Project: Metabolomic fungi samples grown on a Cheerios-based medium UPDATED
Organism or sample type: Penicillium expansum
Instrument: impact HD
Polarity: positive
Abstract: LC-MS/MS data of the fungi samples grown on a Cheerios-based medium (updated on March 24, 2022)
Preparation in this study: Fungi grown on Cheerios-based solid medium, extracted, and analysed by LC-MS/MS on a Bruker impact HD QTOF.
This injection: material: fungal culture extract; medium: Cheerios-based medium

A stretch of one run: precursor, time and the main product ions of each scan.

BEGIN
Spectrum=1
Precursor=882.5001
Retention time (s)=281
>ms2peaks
(882.501 100)
(865.494 1)
(864.489 2)
(586.256 1)
(585.250 6)
(584.250 19)
(511.252 1)
(510.251 4)
(506.218 1)
(464.208 1)
(446.199 1)
(405.190 1)
(404.187 2)
(387.177 1)
(386.174 3)
(266.081 2)
(265.121 1)
(240.065 1)
(239.143 1)
(202.049 3)
(185.132 1)
(133.100 1)
END

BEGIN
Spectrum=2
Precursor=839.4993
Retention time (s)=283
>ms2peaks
(839.500 100)
(819.530 1)
(818.513 1)
(812.514 1)
(811.507 2)
(613.282 2)
(612.280 5)
(515.265 1)
(510.249 1)
(469.240 2)
(468.237 7)
(123.079 1)
END

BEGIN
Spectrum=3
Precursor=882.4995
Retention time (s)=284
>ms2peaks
(882.502 98)
(880.496 5)
(879.498 5)
(614.285 6)
(613.281 14)
(612.281 35)
(585.256 6)
(584.252 25)
(525.266 19)
(524.266 61)
(515.261 5)
(469.243 32)
(468.239 100)
(451.230 6)
(450.228 8)
(419.208 5)
(404.183 6)
(386.179 6)
(202.049 10)
(181.082 5)
(135.079 6)
(119.083 6)
END

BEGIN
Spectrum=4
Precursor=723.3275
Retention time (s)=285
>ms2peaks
(581.228 7)
(525.266 10)
(524.264 34)
(489.184 5)
(420.209 14)
(419.206 52)
(319.143 12)
(317.137 8)
(306.131 22)
(305.128 100)
(299.128 21)
(277.107 23)
(260.100 14)
(259.096 77)
(232.104 7)
(231.101 45)
(217.084 7)
(203.107 7)
(191.070 6)
(187.085 10)
(139.038 26)
(125.095 10)
END

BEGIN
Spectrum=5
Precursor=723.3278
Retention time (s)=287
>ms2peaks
(723.329 8)
(581.232 7)
(563.217 5)
(540.258 6)
(524.265 6)
(420.209 15)
(419.206 49)
(367.129 15)
(319.144 17)
(317.138 5)
(306.132 24)
(305.128 100)
(299.129 13)
(277.108 19)
(260.101 5)
(259.096 38)
(253.195 14)
(231.101 25)
(187.086 14)
(147.066 5)
(139.038 14)
(129.055 5)
END

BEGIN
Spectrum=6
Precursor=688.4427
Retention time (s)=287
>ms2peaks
(688.443 100)
(686.428 34)
(621.380 9)
(620.386 19)
(619.366 7)
(618.364 13)
(525.271 7)
(524.266 13)
(390.190 12)
(329.157 6)
(322.127 7)
(305.128 18)
(301.144 8)
(267.118 6)
(253.105 8)
(251.122 6)
(197.079 6)
(193.076 7)
(181.082 7)
(139.041 7)
(137.057 7)
(123.041 8)
END

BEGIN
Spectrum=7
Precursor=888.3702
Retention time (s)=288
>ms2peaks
(586.254 6)
(585.253 31)
(584.250 88)
(526.271 8)
(525.268 32)
(524.265 78)
(419.207 2)
(404.186 3)
(386.175 4)
(307.134 3)
(306.132 20)
(305.128 100)
(266.081 2)
(202.049 7)
(187.086 6)
END

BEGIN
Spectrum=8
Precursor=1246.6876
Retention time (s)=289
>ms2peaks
(725.335 4)
(724.330 17)
(723.432 7)
(723.328 36)
(582.232 4)
(581.229 10)
(563.219 5)
(526.270 7)
(525.268 34)
(524.265 100)
(420.211 17)
(419.207 65)
(368.133 4)
(367.129 16)
(319.145 4)
(317.140 4)
(306.132 12)
(305.129 59)
(299.127 9)
(277.107 16)
(259.096 18)
(231.101 9)
END

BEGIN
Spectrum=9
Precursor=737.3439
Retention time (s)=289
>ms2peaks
(737.343 6)
(706.318 5)
(705.313 5)
(595.239 5)
(564.223 6)
(563.220 9)
(545.209 13)
(525.266 26)
(524.265 100)
(420.213 5)
(419.207 11)
(320.148 11)
(319.144 60)
(306.129 9)
(305.128 33)
(299.126 6)
(259.097 10)
(202.051 8)
(201.101 5)
(187.089 6)
(139.038 17)
(125.095 6)
END

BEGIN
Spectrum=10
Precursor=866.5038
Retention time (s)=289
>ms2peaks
(866.505 36)
(569.257 4)
(568.253 13)
(526.269 4)
(525.268 28)
(524.264 100)
(306.131 2)
(305.128 8)
(241.159 2)
(202.049 6)
END

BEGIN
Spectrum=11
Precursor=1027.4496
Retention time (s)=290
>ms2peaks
(724.332 11)
(723.329 24)
(691.302 5)
(581.229 9)
(549.202 6)
(531.191 5)
(421.213 4)
(420.211 25)
(419.207 93)
(368.133 20)
(367.129 88)
(317.138 7)
(306.132 21)
(305.129 100)
(299.128 12)
(277.107 26)
(260.099 5)
(259.097 30)
(249.087 9)
(231.101 15)
(187.086 4)
(139.038 6)
END

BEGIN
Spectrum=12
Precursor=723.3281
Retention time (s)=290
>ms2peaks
(723.331 7)
(420.209 7)
(419.207 27)
(368.133 6)
(367.129 20)
(319.144 10)
(317.140 6)
(306.132 23)
(305.128 100)
(299.128 23)
(283.134 8)
(277.107 18)
(260.101 12)
(259.096 77)
(232.105 6)
(231.102 42)
(217.086 6)
(203.106 5)
(191.070 5)
(187.086 12)
(139.038 21)
(125.096 5)
END

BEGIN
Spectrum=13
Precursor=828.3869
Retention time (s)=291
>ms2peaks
(826.504 7)
(825.496 13)
(824.489 7)
(527.255 5)
(526.258 9)
(525.269 37)
(524.264 100)
(510.246 4)
(471.222 3)
(321.124 3)
(307.137 3)
(306.129 14)
(305.129 79)
(253.107 4)
(221.074 3)
(209.077 3)
(202.051 14)
(195.099 3)
(189.163 5)
(187.087 9)
(133.101 3)
(123.043 3)
END

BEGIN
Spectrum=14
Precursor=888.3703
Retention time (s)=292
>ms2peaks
(586.256 5)
(585.252 24)
(584.250 67)
(386.175 3)
(307.135 2)
(306.132 21)
(305.128 100)
(202.049 3)
(187.086 5)
END

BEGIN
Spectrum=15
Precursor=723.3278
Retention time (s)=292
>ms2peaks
(723.331 8)
(581.229 6)
(549.205 10)
(491.194 7)
(490.187 7)
(420.210 6)
(419.208 27)
(368.135 10)
(367.129 50)
(319.145 24)
(317.138 9)
(306.132 21)
(305.129 100)
(299.128 22)
(277.108 28)
(260.100 12)
(259.097 72)
(231.101 46)
(217.086 8)
(203.107 6)
(187.086 10)
(139.038 23)
END

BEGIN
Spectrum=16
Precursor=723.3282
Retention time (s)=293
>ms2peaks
(723.329 7)
(581.228 12)
(563.218 6)
(419.207 8)
(369.136 5)
(368.133 24)
(367.129 100)
(319.145 8)
(317.137 4)
(306.131 15)
(305.129 74)
(299.127 10)
(277.107 15)
(260.100 6)
(259.097 37)
(255.076 13)
(232.104 4)
(231.102 21)
(203.106 4)
(187.084 4)
(139.039 15)
(125.095 6)
END

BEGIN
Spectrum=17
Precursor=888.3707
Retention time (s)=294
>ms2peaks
(586.255 5)
(585.252 23)
(584.249 62)
(404.184 2)
(386.174 2)
(306.132 20)
(305.128 100)
(202.049 4)
(187.087 7)
END

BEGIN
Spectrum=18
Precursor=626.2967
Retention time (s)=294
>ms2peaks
(626.298 100)
(624.039 9)
(623.034 38)
(584.253 6)
(404.185 5)
(386.172 7)
(341.155 3)
(321.123 3)
(318.112 8)
(283.132 4)
(267.122 4)
(265.122 11)
(239.142 8)
(237.114 3)
(223.093 3)
(202.049 14)
(185.133 7)
(148.038 17)
(137.057 3)
(123.080 3)
(123.042 6)
(97.064 3)
END

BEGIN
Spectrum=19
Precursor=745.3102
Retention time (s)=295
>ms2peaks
(745.309 100)
(604.216 3)
(603.212 6)
(452.244 7)
(443.190 2)
(442.191 16)
(441.188 62)
(427.172 7)
(425.204 2)
(389.108 4)
(385.183 3)
(327.111 2)
(305.129 2)
(300.092 4)
(299.089 24)
(255.119 2)
(202.051 2)
(197.078 2)
(195.101 3)
(181.085 2)
(137.055 2)
(123.081 2)
END

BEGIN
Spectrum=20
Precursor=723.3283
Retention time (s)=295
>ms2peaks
(581.229 9)
(453.247 16)
(452.243 52)
(420.210 10)
(419.207 38)
(319.145 10)
(317.138 11)
(306.132 21)
(305.128 100)
(299.128 21)
(277.107 27)
(261.110 6)
(260.100 16)
(259.097 100)
(232.105 8)
(231.102 57)
(217.086 8)
(203.107 10)
(191.070 6)
(187.086 10)
(139.038 24)
(125.096 8)
END

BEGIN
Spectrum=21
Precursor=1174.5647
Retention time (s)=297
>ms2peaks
(725.336 11)
(724.333 43)
(723.329 92)
(582.232 6)
(581.229 15)
(453.247 7)
(452.244 22)
(434.226 26)
(433.223 100)
(420.211 11)
(419.207 46)
(393.145 14)
(383.185 5)
(317.138 9)
(306.132 13)
(305.129 68)
(299.128 21)
(277.107 21)
(260.100 7)
(259.097 44)
(231.102 16)
(139.038 5)
END

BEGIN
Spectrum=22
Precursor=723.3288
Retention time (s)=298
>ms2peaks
(453.247 26)
(452.244 87)
(434.227 7)
(433.223 30)
(420.210 7)
(419.207 29)
(393.146 15)
(319.146 7)
(317.138 9)
(306.132 22)
(305.129 100)
(299.128 16)
(277.107 17)
(260.100 10)
(259.097 58)
(232.105 6)
(231.102 38)
(217.086 7)
(203.106 5)
(187.086 7)
(139.039 23)
(125.095 5)
END

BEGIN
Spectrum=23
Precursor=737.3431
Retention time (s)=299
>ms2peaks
(595.246 4)
(581.226 4)
(563.217 6)
(545.207 5)
(452.244 6)
(433.223 13)
(420.210 6)
(419.207 23)
(407.161 6)
(320.147 20)
(319.144 100)
(317.138 5)
(305.128 10)
(299.127 12)
(277.107 15)
(260.100 8)
(259.096 42)
(231.102 25)
(217.086 4)
(201.101 12)
(139.039 15)
(125.095 5)
END

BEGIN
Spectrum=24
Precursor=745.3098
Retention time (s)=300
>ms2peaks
(745.309 100)
(743.388 2)
(604.211 4)
(603.210 11)
(583.236 2)
(453.253 2)
(452.241 8)
(443.194 4)
(442.191 21)
(441.188 83)
(427.173 5)
(329.156 2)
(327.109 6)
(305.127 4)
(300.096 3)
(299.089 31)
(239.068 2)
(197.079 6)
(195.100 2)
(181.083 2)
(123.081 3)
(123.041 3)
END

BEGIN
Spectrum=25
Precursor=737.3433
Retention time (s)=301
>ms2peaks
(737.343 4)
(595.243 5)
(420.209 6)
(419.206 23)
(381.145 4)
(320.147 22)
(319.144 100)
(317.139 12)
(299.128 21)
(277.107 18)
(261.110 6)
(260.100 13)
(259.096 80)
(232.105 7)
(231.102 47)
(217.086 8)
(203.106 7)
(201.102 11)
(191.070 6)
(139.038 21)
(137.095 5)
(125.095 6)
END

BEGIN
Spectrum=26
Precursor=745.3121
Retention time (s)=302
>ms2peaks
(745.302 6)
(646.358 4)
(483.255 4)
(442.192 32)
(441.189 100)
(427.172 8)
(425.194 8)
(385.186 5)
(311.134 4)
(305.134 4)
(300.095 5)
(299.088 22)
(255.121 6)
(253.103 4)
(223.094 5)
(209.079 5)
(195.096 4)
(181.087 4)
(179.066 5)
(137.057 6)
(123.041 9)
(97.066 4)
END

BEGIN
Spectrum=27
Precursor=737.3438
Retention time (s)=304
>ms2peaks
(420.210 5)
(419.207 18)
(321.150 3)
(320.148 22)
(319.144 100)
(299.128 3)
(291.151 2)
(277.107 3)
(259.096 8)
(231.101 5)
(202.096 6)
(201.092 43)
(173.096 9)
(169.064 6)
(158.072 3)
(139.038 3)
(125.095 2)
END

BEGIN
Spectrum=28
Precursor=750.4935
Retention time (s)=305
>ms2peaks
(750.494 100)
(501.303 1)
(500.301 1)
(454.255 2)
(453.244 6)
(452.244 21)
(392.223 2)
(365.188 1)
(319.143 3)
(305.128 1)
(267.118 1)
(223.093 1)
(203.055 1)
(202.050 11)
(195.104 1)
(192.185 1)
(191.179 7)
(148.036 1)
(137.056 1)
(123.083 1)
(123.040 1)
(95.085 1)
END

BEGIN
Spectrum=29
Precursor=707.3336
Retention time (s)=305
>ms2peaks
(605.264 8)
(573.234 6)
(419.162 18)
(417.227 15)
(403.212 20)
(393.145 12)
(385.197 6)
(367.192 9)
(367.131 8)
(320.149 7)
(319.143 31)
(306.132 22)
(305.128 100)
(301.144 35)
(283.133 19)
(255.113 6)
(221.081 6)
(187.087 10)
(167.070 7)
(139.038 32)
(137.095 6)
(123.081 7)
END

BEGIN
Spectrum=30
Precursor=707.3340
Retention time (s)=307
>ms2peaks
(707.336 7)
(419.160 6)
(417.231 6)
(404.213 11)
(403.211 34)
(367.188 8)
(367.131 23)
(320.149 8)
(319.145 33)
(311.163 7)
(306.132 23)
(305.129 100)
(302.148 11)
(301.144 42)
(285.141 7)
(283.134 21)
(243.102 8)
(205.086 10)
(193.085 6)
(187.086 11)
(169.101 7)
(139.038 27)
END

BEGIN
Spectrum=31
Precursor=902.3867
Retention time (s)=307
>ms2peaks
(598.268 2)
(586.255 3)
(585.252 14)
(584.249 41)
(386.176 2)
(321.149 3)
(320.148 22)
(319.144 100)
(305.129 8)
(291.149 2)
(202.049 2)
(201.102 9)
END

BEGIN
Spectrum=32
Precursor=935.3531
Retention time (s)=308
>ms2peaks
(476.665 3)
(476.164 4)
(346.124 4)
(345.121 20)
(332.089 3)
(329.117 2)
(328.114 20)
(327.111 100)
(324.103 8)
(305.129 5)
END

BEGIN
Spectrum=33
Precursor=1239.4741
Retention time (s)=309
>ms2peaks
(346.124 4)
(345.121 21)
(329.117 2)
(328.114 21)
(327.111 100)
END

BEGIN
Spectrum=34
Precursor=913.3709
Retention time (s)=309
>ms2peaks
(611.258 2)
(610.254 10)
(609.250 24)
(578.227 9)
(577.225 20)
(307.134 2)
(306.132 20)
(305.129 100)
(277.134 2)
(187.086 10)
END

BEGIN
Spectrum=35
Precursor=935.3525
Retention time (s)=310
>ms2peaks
(346.124 2)
(345.121 11)
(329.117 2)
(328.113 21)
(327.110 100)
(324.102 4)
(305.128 3)
END

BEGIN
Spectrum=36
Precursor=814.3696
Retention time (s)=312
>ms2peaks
(512.255 7)
(511.251 32)
(510.248 100)
(390.206 4)
(306.131 13)
(305.128 61)
(202.048 14)
(189.163 5)
(187.086 3)
END

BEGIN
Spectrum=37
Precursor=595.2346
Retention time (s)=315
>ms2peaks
(595.239 14)
(577.239 10)
(486.165 10)
(365.165 12)
(319.145 36)
(306.131 23)
(305.128 100)
(291.114 14)
(279.116 20)
(277.138 10)
(263.120 11)
(237.111 13)
(235.128 11)
(209.077 10)
(193.084 14)
(187.086 41)
(181.081 21)
(179.067 12)
(137.057 24)
(123.079 10)
(123.041 24)
(119.085 11)
END

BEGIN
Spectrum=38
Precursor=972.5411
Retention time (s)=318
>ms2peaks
(841.480 23)
(756.426 16)
(625.376 19)
(624.373 49)
(543.300 16)
(542.298 42)
(539.314 13)
(516.281 44)
(509.251 21)
(457.243 20)
(446.247 42)
(445.243 100)
(397.242 31)
(361.197 15)
(360.190 81)
(347.182 14)
(346.176 73)
(335.177 19)
(334.177 88)
(261.120 19)
(259.144 13)
(199.107 22)
END

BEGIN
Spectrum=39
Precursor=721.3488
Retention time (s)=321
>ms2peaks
(721.351 7)
(619.281 3)
(418.233 6)
(417.227 18)
(407.158 4)
(403.211 17)
(367.190 5)
(321.148 3)
(320.148 23)
(319.145 100)
(315.159 4)
(311.163 5)
(305.130 4)
(302.146 4)
(301.144 21)
(285.147 4)
(284.136 4)
(283.133 16)
(243.103 4)
(201.101 10)
(167.070 4)
(139.038 13)
END

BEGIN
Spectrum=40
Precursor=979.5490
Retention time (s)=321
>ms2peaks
(841.481 15)
(756.431 17)
(639.395 15)
(638.386 42)
(609.250 20)
(566.314 20)
(542.296 31)
(539.318 18)
(516.286 17)
(445.245 78)
(397.244 21)
(369.187 16)
(360.190 37)
(346.174 50)
(335.179 28)
(334.177 100)
(318.185 16)
(305.131 31)
(259.148 14)
(231.145 16)
(199.106 17)
(195.101 17)
END

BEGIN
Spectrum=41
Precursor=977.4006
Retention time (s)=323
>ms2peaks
(497.689 3)
(497.188 3)
(360.140 5)
(359.137 21)
(343.132 3)
(342.130 22)
(341.127 100)
(338.119 6)
END

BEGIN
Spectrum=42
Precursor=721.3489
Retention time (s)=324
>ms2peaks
(721.350 9)
(619.279 4)
(417.227 5)
(403.212 7)
(367.192 2)
(321.151 3)
(320.148 22)
(319.145 100)
(311.164 2)
(302.146 2)
(301.143 12)
(291.148 2)
(283.133 7)
(257.117 2)
(201.102 8)
(139.038 5)
END

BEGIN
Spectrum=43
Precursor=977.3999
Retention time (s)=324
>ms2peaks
(497.186 2)
(360.141 4)
(359.137 22)
(343.132 3)
(342.129 22)
(341.126 100)
(338.118 5)
END

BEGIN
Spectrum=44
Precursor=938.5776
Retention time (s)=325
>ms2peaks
(559.211 4)
(512.254 6)
(511.249 31)
(510.249 100)
(445.241 5)
(412.327 9)
(411.326 30)
(393.315 26)
(376.312 15)
(375.306 44)
(346.181 5)
(320.147 11)
(319.144 41)
(313.163 4)
(305.129 14)
(277.154 6)
(267.180 8)
(251.179 7)
(195.098 5)
(193.082 7)
(161.097 5)
(157.101 4)
END

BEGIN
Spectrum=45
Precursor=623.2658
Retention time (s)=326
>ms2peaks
(558.016 20)
(541.011 8)
(540.006 65)
(477.992 24)
(475.992 13)
(455.987 13)
(415.978 8)
(405.184 29)
(394.162 7)
(393.968 13)
(393.163 16)
(319.145 50)
(306.129 13)
(305.129 63)
(291.152 11)
(259.107 16)
(246.096 19)
(245.092 100)
(217.097 8)
(201.103 24)
(187.087 16)
(123.041 7)
END

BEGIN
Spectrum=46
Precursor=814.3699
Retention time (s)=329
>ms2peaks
(511.254 31)
(510.249 100)
(457.198 5)
(391.195 5)
(390.192 11)
(324.288 25)
(319.144 5)
(306.131 5)
(305.128 62)
(253.148 6)
(253.104 5)
(237.106 9)
(209.081 8)
(202.051 10)
(197.079 6)
(195.099 8)
(189.163 8)
(181.082 5)
(179.070 6)
(137.056 10)
(123.081 9)
(123.040 9)
END

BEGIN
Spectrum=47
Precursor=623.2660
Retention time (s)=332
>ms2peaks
(623.269 12)
(558.017 16)
(541.013 6)
(540.005 54)
(501.187 9)
(500.183 23)
(477.990 23)
(475.993 10)
(455.988 13)
(393.969 6)
(331.954 6)
(320.147 24)
(319.144 100)
(306.131 8)
(305.129 36)
(291.150 12)
(277.135 10)
(259.109 7)
(245.092 6)
(202.105 6)
(201.102 57)
(187.086 7)
END

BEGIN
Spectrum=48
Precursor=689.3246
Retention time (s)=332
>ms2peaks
(399.218 7)
(385.187 11)
(369.210 7)
(367.186 7)
(345.158 10)
(329.157 8)
(319.145 28)
(311.165 24)
(306.134 19)
(305.130 85)
(301.140 10)
(290.107 10)
(284.134 14)
(283.133 100)
(277.137 9)
(207.116 7)
(197.077 7)
(187.090 8)
(139.038 34)
(137.055 8)
(123.082 9)
(123.042 15)
END

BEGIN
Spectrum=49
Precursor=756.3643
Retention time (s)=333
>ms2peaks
(454.251 4)
(453.247 31)
(452.243 100)
(306.132 7)
(305.128 41)
(203.053 3)
(202.050 17)
(191.179 6)
(187.087 4)
(123.041 3)
END

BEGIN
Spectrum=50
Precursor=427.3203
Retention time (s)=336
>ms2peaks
(427.323 94)
(409.311 55)
(237.107 64)
(189.092 60)
(181.085 55)
(175.112 90)
(165.090 55)
(149.131 79)
(147.114 57)
(147.081 68)
(137.095 100)
(137.058 46)
(123.080 100)
(123.041 85)
(121.100 88)
(119.086 45)
(109.100 66)
(109.065 53)
(107.084 64)
(105.069 64)
(95.085 66)
(83.085 61)
END

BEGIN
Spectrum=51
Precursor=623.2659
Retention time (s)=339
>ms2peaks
(558.017 13)
(541.007 4)
(540.005 33)
(500.183 7)
(477.986 13)
(475.993 6)
(455.987 8)
(415.973 4)
(393.969 6)
(320.146 24)
(319.145 100)
(307.134 4)
(306.131 16)
(305.128 81)
(291.147 12)
(246.093 10)
(245.092 66)
(202.105 8)
(201.102 61)
(187.086 25)
(123.080 4)
(123.041 4)
END

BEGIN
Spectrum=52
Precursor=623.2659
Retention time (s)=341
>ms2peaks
(623.266 4)
(558.017 3)
(540.008 13)
(501.189 4)
(500.184 9)
(477.989 5)
(415.145 3)
(393.972 4)
(320.148 14)
(319.145 59)
(306.132 7)
(305.129 34)
(291.149 5)
(260.110 5)
(259.108 26)
(246.095 18)
(245.092 100)
(231.113 4)
(217.098 3)
(202.106 3)
(201.102 22)
(187.086 21)
END

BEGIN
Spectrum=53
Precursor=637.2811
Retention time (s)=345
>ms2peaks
(260.111 17)
(259.108 100)
(232.115 2)
(231.113 17)
(216.089 3)
END

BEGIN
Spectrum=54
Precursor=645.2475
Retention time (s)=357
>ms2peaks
(645.247 17)
(407.240 6)
(359.135 15)
(346.122 4)
(345.120 11)
(343.130 7)
(342.130 24)
(341.126 100)
(335.138 5)
(329.158 8)
(328.114 11)
(327.110 93)
(263.123 4)
(255.118 6)
(209.080 5)
(197.077 4)
(195.098 6)
(181.083 4)
(169.086 4)
(123.079 8)
(123.040 8)
(113.060 5)
END

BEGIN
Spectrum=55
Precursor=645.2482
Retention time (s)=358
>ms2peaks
(645.247 18)
(387.198 4)
(360.144 4)
(359.141 10)
(345.121 7)
(343.173 5)
(343.133 4)
(342.128 21)
(341.126 100)
(329.157 7)
(328.114 14)
(327.111 84)
(251.127 4)
(237.111 4)
(209.079 8)
(197.077 5)
(195.098 5)
(193.080 4)
(181.081 6)
(137.059 8)
(123.080 5)
(123.041 5)
END

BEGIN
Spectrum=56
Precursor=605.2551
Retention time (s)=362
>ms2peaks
(605.255 10)
(546.219 2)
(417.152 2)
(416.148 11)
(415.143 32)
(387.149 3)
(329.157 3)
(305.128 24)
(289.125 3)
(288.121 23)
(287.118 100)
(277.134 3)
(267.121 3)
(255.120 3)
(244.110 3)
(209.080 4)
(197.079 3)
(195.097 3)
(187.087 14)
(181.083 5)
(123.079 2)
(123.042 6)
END

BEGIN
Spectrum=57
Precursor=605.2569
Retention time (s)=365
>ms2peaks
(605.255 13)
(603.413 2)
(532.205 2)
(513.190 2)
(417.150 3)
(416.150 9)
(415.144 35)
(387.150 3)
(305.126 3)
(289.125 2)
(288.121 20)
(287.118 100)
(244.110 2)
(217.097 2)
(137.056 2)
END

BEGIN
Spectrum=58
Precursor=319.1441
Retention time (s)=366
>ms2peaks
(319.147 25)
(304.119 10)
(303.114 12)
(292.154 5)
(291.150 27)
(288.127 4)
(287.117 6)
(276.126 8)
(259.128 4)
(202.105 16)
(201.102 100)
(190.085 4)
(175.064 4)
(144.081 4)
(132.079 41)
(131.071 5)
(130.066 4)
(123.079 5)
(115.051 5)
(113.058 4)
(105.068 5)
(91.054 14)
END

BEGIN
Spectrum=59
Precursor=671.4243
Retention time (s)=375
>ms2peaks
(671.425 100)
(669.408 2)
(615.363 3)
(408.243 8)
(407.241 37)
(361.218 7)
(360.214 43)
(353.160 2)
(341.158 4)
(329.158 3)
(295.115 2)
(267.119 2)
(255.120 4)
(237.111 3)
(223.094 2)
(209.078 5)
(197.078 2)
(195.100 2)
(181.082 3)
(137.057 4)
(123.079 2)
(123.042 5)
END

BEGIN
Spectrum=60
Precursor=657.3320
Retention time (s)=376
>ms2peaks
(657.334 38)
(385.182 40)
(353.156 36)
(341.158 95)
(339.139 34)
(329.157 42)
(313.161 26)
(305.129 67)
(297.128 30)
(255.122 49)
(237.109 31)
(231.102 27)
(223.094 28)
(211.095 29)
(209.078 100)
(197.078 35)
(195.098 33)
(193.084 35)
(183.062 26)
(181.084 38)
(137.057 50)
(123.041 72)
END

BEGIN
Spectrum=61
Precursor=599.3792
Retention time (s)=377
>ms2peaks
(548.318 34)
(378.193 21)
(331.155 26)
(323.135 16)
(322.128 100)
(305.122 9)
(304.118 36)
(294.133 27)
(278.137 10)
(277.128 9)
(276.122 69)
(260.129 12)
(258.114 15)
(248.129 14)
(247.095 10)
(233.137 11)
(232.133 81)
(231.117 9)
(230.117 49)
(204.138 14)
(169.048 22)
(123.041 9)
END

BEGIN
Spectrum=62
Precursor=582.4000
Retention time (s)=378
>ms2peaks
(378.191 9)
(323.133 11)
(322.128 54)
(305.122 9)
(304.118 37)
(302.102 12)
(294.134 32)
(278.138 8)
(277.126 13)
(276.123 81)
(260.129 13)
(258.112 17)
(248.128 26)
(233.136 14)
(232.133 100)
(231.120 13)
(230.117 84)
(204.138 28)
(203.107 8)
(202.122 17)
(169.049 20)
(136.074 8)
END

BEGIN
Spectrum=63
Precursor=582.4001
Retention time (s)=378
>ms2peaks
(332.186 10)
(322.128 37)
(320.113 9)
(304.117 25)
(303.106 12)
(302.103 70)
(294.134 21)
(277.125 12)
(276.123 77)
(274.107 10)
(260.127 9)
(260.092 14)
(258.112 16)
(248.128 18)
(233.136 10)
(232.133 70)
(231.121 18)
(230.118 100)
(204.138 20)
(202.123 12)
(179.033 38)
(169.049 17)
END
